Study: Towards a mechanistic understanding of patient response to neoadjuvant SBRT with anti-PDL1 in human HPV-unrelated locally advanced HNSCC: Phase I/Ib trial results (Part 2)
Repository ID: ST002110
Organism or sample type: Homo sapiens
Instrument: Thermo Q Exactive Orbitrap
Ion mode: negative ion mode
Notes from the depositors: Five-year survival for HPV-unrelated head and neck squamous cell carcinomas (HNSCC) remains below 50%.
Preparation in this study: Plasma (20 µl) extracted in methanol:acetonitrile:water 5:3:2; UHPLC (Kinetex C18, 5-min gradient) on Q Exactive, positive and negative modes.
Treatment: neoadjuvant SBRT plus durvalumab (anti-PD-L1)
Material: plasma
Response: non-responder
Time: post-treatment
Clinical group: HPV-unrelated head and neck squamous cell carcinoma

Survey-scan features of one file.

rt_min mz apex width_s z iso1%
0.35 174.955 6.2e5 25 1 3
0.55 347.003 8.6e6 2 - -
0.55 348.000 7.2e6 3 - -
0.55 348.997 3.0e6 2 1 12
0.55 639.094 1.2e6 2 - -
0.55 640.092 9.4e5 2 1 63
0.55 313.065 4.8e5 2 1 12
0.55 677.040 4.3e5 2 - -
0.55 678.039 4.0e5 2 1 66
0.55 302.005 2.9e5 4 - -
0.55 344.005 2.7e5 2 - -
0.55 172.997 4.1e6 4 2 36
0.55 258.016 5.0e5 4 - -
0.55 114.055 5.0e5 1 - -
0.55 345.002 3.3e5 3 - -
0.55 174.993 2.3e5 3 - -
0.55 260.011 2.0e5 4 - -
0.55 970.129 1.9e5 2 1 57
0.57 173.995 1.5e6 4 2 12
0.57 391.009 3.6e5 4 - -
0.57 173.499 3.0e5 4 - -
0.57 621.121 5.2e6 4 1 23
0.57 583.174 3.6e6 3 1 26
0.57 913.211 1.0e6 3 1 41
0.57 115.050 5.7e5 4 - -
0.57 158.045 5.2e5 3 - -
0.57 351.997 4.5e5 3 - -
0.57 353.010 3.7e5 5 - -
0.57 171.000 1.9e5 3 - -
0.57 176.000 1.8e5 3 - -
0.58 123.543 1.8e6 2 - -
0.58 145.037 6.0e7 3 1 1
0.58 123.042 1.9e7 3 - -
0.58 145.538 6.7e6 3 1 2
0.58 116.034 7.7e5 3 - -
0.58 98.954 6.8e5 2 - -
0.59 291.083 3.6e8 3 1 11
0.59 143.081 3.2e6 3 1 6
0.59 187.071 2.4e6 3 1 9
0.59 272.065 1.2e6 3 - -
0.59 164.509 1.2e6 3 - -
0.59 101.047 1.1e6 3 - -
0.59 114.055 1.1e6 3 - -
0.59 247.093 1.1e6 4 - -
0.59 273.073 1.0e6 2 1 11
0.59 951.158 8.8e5 3 1 37
0.59 158.105 8.6e5 3 - -
0.59 86.023 8.6e5 3 - -
0.59 257.021 4.6e5 3 - -
0.59 186.979 4.2e5 2 - -
0.59 100.039 4.0e5 3 - -
0.59 202.095 3.9e5 3 - -
0.59 228.990 3.5e5 3 - -
0.59 159.113 3.2e5 3 - -
0.59 203.103 2.6e5 3 - -
0.59 240.042 2.6e5 3 - -
0.59 353.995 2.6e5 3 - -
0.59 212.958 2.3e5 3 - -
0.59 171.076 2.3e5 3 - -
0.59 164.010 2.8e8 3 2 11
0.59 329.030 5.9e7 4 1 10
0.59 156.022 2.6e7 2 2 17
0.59 96.959 2.4e7 3 - -
0.59 313.053 2.3e7 2 1 19
0.59 389.051 1.5e7 3 1 12
0.59 166.007 6.0e6 3 2 12
0.59 284.033 5.7e6 3 1 10
0.59 261.073 4.9e6 3 1 9
0.59 157.020 3.9e6 2 - -
0.59 165.008 1.9e6 3 2 19
0.59 174.040 1.5e6 3 1 7
0.59 201.087 1.4e6 3 1 8
0.59 605.143 1.2e6 2 1 30
0.59 289.068 1.2e6 3 1 12
0.59 494.049 1.1e6 3 2 32
0.59 157.097 9.4e5 3 1 12
0.59 190.035 8.0e5 3 - -
0.59 268.055 6.2e5 2 - -
0.59 254.993 5.7e5 2 - -
0.59 168.005 5.3e5 3 - -
0.59 352.997 5.2e5 3 - -
0.59 935.181 5.1e5 2 1 37
0.59 88.039 4.7e5 3 - -
0.59 183.516 3.9e5 3 - -
0.59 157.522 3.6e5 2 - -
0.59 330.094 3.3e5 3 - -
0.59 719.088 3.2e5 2 - -
0.59 245.077 2.9e5 3 - -
0.59 256.001 2.7e5 3 - -
0.59 387.035 2.7e5 3 - -
0.59 305.099 2.7e5 2 - -
0.59 72.992 2.5e5 8 - -
0.59 283.025 2.5e5 3 - -
0.59 256.014 2.4e5 2 - -
0.59 172.008 2.4e5 2 - -
0.59 299.019 1.9e5 3 - -
0.59 185.971 1.9e5 2 - -
0.60 191.019 2.4e7 4 1 6
0.60 233.077 4.3e6 4 - -
0.60 659.068 2.3e6 4 1 25
0.60 329.532 1.5e6 2 - -
0.60 643.090 1.2e6 3 1 33
0.60 333.023 1.1e6 4 1 13
0.60 486.060 6.3e5 3 2 50
0.60 112.936 4.4e5 3 - -
0.60 405.028 3.1e5 3 - -
0.60 411.020 2.7e5 2 - -
0.60 973.127 2.2e5 2 - -
0.60 327.015 2.0e5 4 - -
0.60 130.031 2.0e5 3 - -
0.60 269.009 2.0e5 3 - -
0.60 426.997 9.9e5 3 1 11
0.60 111.007 8.6e5 4 - -
0.60 238.834 5.7e5 4 - -
0.60 563.115 3.1e5 3 1 18
0.60 354.993 2.7e5 3 - -
0.60 651.079 2.1e5 2 - -
0.61 100.998 7.8e5 2 - -
0.61 90.008 1.9e5 2 - -
0.62 215.067 5.9e6 3 1 8
0.62 134.893 2.5e6 2 - -
0.62 173.008 8.8e5 3 - -
0.62 136.890 7.4e5 2 - -
0.62 196.842 6.8e5 3 - -
0.62 128.034 6.5e5 1 - -
0.62 129.018 5.5e5 3 - -
0.62 198.839 4.9e5 3 - -
0.62 234.081 4.2e5 4 - -
0.62 476.083 2.9e5 1 - -
0.62 85.028 2.7e5 3 - -
0.62 757.042 2.4e5 2 - -
0.62 135.894 2.2e5 2 - -
0.62 146.045 6.2e6 2 1 5
0.62 132.029 3.0e6 2 1 4
0.62 146.866 1.2e6 1 - -
0.62 144.868 1.2e6 1 - -
0.62 133.013 9.7e5 3 1 4
0.62 274.105 5.9e5 2 - -
0.62 145.013 5.0e5 3 - -
0.62 203.067 5.0e5 2 - -
0.62 411.031 4.4e5 1 - -
0.62 148.863 3.4e5 1 - -
0.62 147.029 3.1e5 3 - -
0.62 386.976 2.4e5 1 - -
0.62 368.059 2.2e5 2 - -
0.62 170.832 2.1e5 1 - -
0.63 96.968 1.8e7 2 - -
0.63 78.957 2.6e6 2 - -
0.63 135.029 2.5e6 2 1 4
0.63 195.050 2.2e6 1 - -
0.63 351.012 1.9e6 1 - -
0.63 191.055 1.5e6 1 1 8
0.63 140.975 1.2e6 1 - -
0.63 142.972 1.1e6 1 - -
0.63 175.071 1.1e6 1 - -
0.63 195.975 1.0e6 1 - -
0.63 70.945 8.2e5 1 - -
0.63 193.978 7.8e5 1 - -
0.63 296.038 7.8e5 1 - -
0.63 149.044 7.1e5 2 - -
0.63 87.971 6.9e5 1 - -
0.63 165.039 6.8e5 2 - -
0.63 199.969 6.8e5 2 - -
0.63 72.942 6.1e5 1 - -
0.63 157.061 4.9e5 1 - -
0.63 193.034 4.6e5 2 - -
0.63 89.968 4.6e5 1 - -
0.63 190.892 3.7e5 1 - -
0.63 192.889 3.5e5 1 - -
0.63 368.985 2.8e5 1 - -
0.63 125.945 2.3e5 1 - -
0.63 123.948 2.2e5 1 - -
0.63 132.945 3.9e6 2 - -
0.63 154.927 1.8e6 1 - -
0.63 239.016 1.6e6 1 - -
0.63 130.888 1.6e6 2 - -
0.63 128.891 1.4e6 2 - -
0.63 134.942 1.3e6 2 - -
0.63 132.885 6.7e5 2 - -
0.63 156.924 5.8e5 1 - -
0.64 92.926 6.9e7 2 - -
0.64 94.924 4.7e7 2 - -
0.64 268.801 1.5e7 1 - -
0.64 270.798 1.0e7 1 - -
0.64 266.804 9.6e6 1 - -
0.64 96.921 8.3e6 2 - -
0.64 150.885 7.8e6 1 - -
0.64 152.883 7.6e6 1 - -
0.64 210.842 4.7e6 1 - -
0.64 288.778 4.2e6 2 - -
0.64 208.845 3.6e6 1 - -
0.64 272.795 3.1e6 1 - -
0.64 154.880 2.5e6 1 - -
0.64 290.775 1.3e6 2 - -
0.64 162.841 4.5e5 1 - -
0.64 164.839 3.9e5 1 - -
0.64 379.971 3.2e5 2 - -
0.64 187.876 2.1e5 2 - -
0.65 343.995 9.0e6 3 1 11
0.65 108.901 2.0e6 1 - -
0.65 110.898 1.1e6 1 - -
0.65 341.999 5.3e5 3 - -
0.65 131.045 2.8e5 2 - -
0.65 230.080 2.5e5 1 - -
0.65 401.953 2.0e5 1 - -
0.65 89.023 1.3e8 2 1 3
0.65 146.982 1.9e7 1 1 3
0.65 201.037 1.3e7 1 - -
0.65 102.955 7.4e6 2 - -
0.65 104.952 2.4e6 2 - -
0.65 128.034 1.6e6 2 1 5
0.65 80.915 1.1e6 2 - -
0.65 203.020 9.9e5 2 - -
0.65 78.917 9.4e5 1 - -
0.65 314.893 9.1e5 1 - -
0.65 316.890 7.4e5 1 - -
0.65 242.918 7.0e5 1 - -
0.65 324.921 6.7e5 1 - -
0.65 302.874 6.6e5 1 - -
0.65 300.877 6.4e5 1 - -
0.65 234.886 6.4e5 1 - -
0.65 256.934 5.7e5 2 - -
0.65 258.931 3.9e5 1 - -
0.65 174.930 3.8e5 1 - -
0.65 244.915 3.4e5 1 - -
0.65 205.017 2.6e5 1 - -
0.65 131.982 2.3e5 1 - -
0.65 187.041 2.2e5 2 - -
0.65 162.911 2.2e5 1 - -
0.65 320.935 1.9e5 2 - -
0.65 103.951 1.8e5 2 - -
0.65 125.034 1.8e5 4 - -
0.66 116.971 1.2e7 2 1 2
0.66 171.026 7.0e6 2 1 4
0.66 157.011 4.3e6 1 - -
0.66 280.978 1.2e6 2 - -
0.66 198.975 9.4e5 2 - -
0.66 253.030 6.5e5 1 - -
0.66 338.937 6.0e5 1 - -
0.66 145.998 5.4e5 1 - -
0.66 184.959 5.2e5 2 - -
0.66 340.934 4.0e5 1 - -
0.66 104.034 3.9e5 3 - -
0.66 326.918 3.8e5 1 - -
0.66 310.989 3.6e5 1 - -
0.66 321.018 3.6e5 1 - -
0.66 176.009 2.9e5 1 - -
0.66 350.963 2.5e5 2 - -
0.66 215.032 2.9e7 2 1 6
0.66 167.020 2.5e7 2 1 6
0.66 87.007 1.2e7 1 1 3
0.66 145.061 6.8e6 2 1 5
0.66 88.039 2.8e6 2 - -
0.66 124.006 2.4e6 2 - -
0.66 118.050 1.7e6 2 - -
0.66 170.042 1.2e6 2 - -
0.66 156.027 9.1e5 2 - -
0.66 213.017 9.0e5 1 - -
0.66 362.982 8.8e5 1 - -
0.66 348.966 7.8e5 2 - -
0.66 74.023 7.8e5 2 - -
0.66 169.011 7.3e5 1 - -
0.66 200.053 7.2e5 2 - -
0.66 194.103 6.1e5 4 - -
0.66 213.049 5.7e5 2 - -
0.66 186.037 5.2e5 2 - -
0.66 267.072 5.1e5 2 - -
0.66 335.034 4.9e5 3 - -
0.66 131.081 4.0e5 2 - -
0.66 268.104 3.8e5 1 - -
0.66 444.985 3.7e5 1 - -
0.66 282.975 3.7e5 1 - -
0.66 430.969 3.6e5 2 - -
0.66 334.951 3.5e5 2 - -
0.66 252.947 3.5e5 1 - -
0.66 168.017 3.4e5 1 - -
0.66 154.995 3.3e5 1 - -
0.66 325.125 3.3e5 2 - -
0.66 127.995 2.9e5 3 - -
0.66 364.978 2.7e5 1 - -
0.66 183.015 2.6e5 2 - -
0.66 235.008 2.6e5 1 - -
0.66 174.087 2.5e5 2 - -
0.66 417.037 2.5e5 1 - -
0.66 512.972 2.3e5 1 - -
0.66 378.955 2.3e5 2 - -
0.66 252.046 2.2e5 2 - -
0.66 364.940 2.1e5 1 - -
0.66 142.011 2.1e5 1 - -
0.66 416.953 2.0e5 2 - -
0.66 446.943 1.8e5 1 - -
0.66 296.953 1.8e5 1 - -
0.67 141.016 4.8e7 3 1 4
0.67 179.055 3.3e7 1 1 6
0.67 127.000 2.4e7 4 1 3
0.67 101.023 6.6e6 2 1 4
0.67 225.061 6.6e6 2 1 7
0.67 103.039 6.2e6 1 - -
0.67 113.023 5.6e6 1 1 5
0.67 161.044 5.6e6 1 1 6
0.67 119.034 5.6e6 1 1 4
0.67 223.019 5.0e6 3 1 6
0.67 71.012 4.9e6 2 1 3
0.67 305.023 4.3e6 5 1 8
0.67 239.077 4.2e6 1 1 7
0.67 143.034 4.1e6 1 1 6
0.67 291.007 3.8e6 6 - -
0.67 209.004 3.2e6 3 1 6
0.67 387.026 2.4e6 5 1 9
0.67 359.119 2.1e6 1 1 13
0.67 156.990 1.7e6 7 - -
0.67 154.061 1.6e6 2 - -
0.67 177.040 1.6e6 2 - -
0.67 131.034 1.5e6 1 - -
0.67 321.080 1.4e6 1 - -
0.67 149.044 1.0e6 1 - -
0.67 312.823 8.8e5 4 - -
0.67 469.029 8.7e5 5 1 10
0.67 185.042 6.7e5 1 - -
0.67 85.028 6.5e5 1 - -
0.67 307.065 6.2e5 2 - -
0.67 283.103 5.1e5 1 - -
0.67 115.050 4.3e5 2 - -
0.67 249.024 4.3e5 1 - -
0.67 261.059 3.8e5 1 - -
0.67 125.023 3.7e5 1 - -
0.67 153.016 3.4e5 1 - -
0.67 551.032 3.4e5 5 - -
0.67 95.012 3.4e5 1 - -
0.67 298.114 3.2e5 1 - -
0.67 99.007 3.2e5 1 - -
0.67 403.083 2.9e5 2 - -
0.67 102.055 2.6e5 1 - -
0.67 277.033 2.5e5 1 - -
0.67 285.989 2.4e5 4 - -
0.67 73.028 2.2e5 2 - -
0.67 136.050 2.1e5 4 - -
0.67 320.034 2.1e5 1 - -
0.67 91.029 2.1e5 9 - -
0.67 151.060 1.8e5 2 - -
0.67 238.030 1.8e5 1 - -
0.67 498.957 1.8e5 1 - -
0.68 114.055 4.8e6 1 1 5
0.68 196.058 1.3e6 1 - -
0.68 182.042 8.1e5 1 - -
0.68 168.077 2.0e5 2 - -
0.68 172.990 1.0e7 1 1 6
0.68 116.070 7.2e6 1 1 6
0.68 129.054 7.0e6 2 1 6
0.68 130.086 6.3e6 1 1 7
0.68 197.031 4.4e6 1 1 6
0.68 180.066 4.0e6 1 1 9
0.68 112.050 3.2e6 1 - -
0.68 115.039 3.1e6 1 1 4
0.68 117.054 2.9e6 1 - -
0.68 198.074 2.4e6 1 - -
0.68 178.050 2.3e6 1 - -
0.68 223.082 2.0e6 1 1 9
0.68 333.041 1.6e6 1 2 22
0.68 332.040 1.2e6 1 - -
0.68 212.002 1.2e6 1 - -
0.68 332.541 1.2e6 1 1 31
0.68 184.058 1.1e6 2 - -
0.68 334.042 1.1e6 1 1 9
0.68 212.090 1.0e6 1 1 7
0.68 209.066 9.9e5 1 - -
0.68 224.061 8.7e5 1 2 17
0.68 331.540 7.3e5 1 - -
0.68 121.028 6.2e5 2 - -
0.68 163.060 5.9e5 1 - -
0.68 148.043 5.6e5 1 - -
0.68 343.026 5.3e5 1 - -
0.68 243.062 5.1e5 1 - -
0.68 181.050 4.2e5 1 - -
0.68 188.985 4.0e5 1 - -
0.68 280.078 3.7e5 1 - -
0.68 137.023 3.5e5 1 - -
0.68 135.030 3.2e5 2 - -
0.68 262.070 3.0e5 1 - -
0.68 131.070 2.9e5 1 - -
0.68 100.021 2.9e5 1 - -
0.68 211.058 2.8e5 1 - -
0.68 248.054 2.8e5 1 - -
0.68 362.081 2.6e5 1 - -
0.68 144.011 2.6e5 1 - -
0.68 238.077 2.5e5 1 - -
0.68 348.065 2.3e5 1 - -
0.68 194.045 2.2e5 1 - -
0.68 369.155 2.1e5 1 - -
0.68 263.104 2.0e5 1 - -
0.68 266.062 1.9e5 1 - -
0.68 146.081 1.8e5 2 - -
0.69 230.996 3.5e5 2 - -
0.69 246.075 2.7e5 2 - -
0.69 153.018 2.6e5 2 - -
0.69 294.094 1.8e5 1 - -
0.70 164.071 1.5e6 2 1 9
0.70 142.974 7.2e5 7 - -
0.70 373.010 2.6e6 6 1 10
0.70 358.995 1.6e6 6 1 9
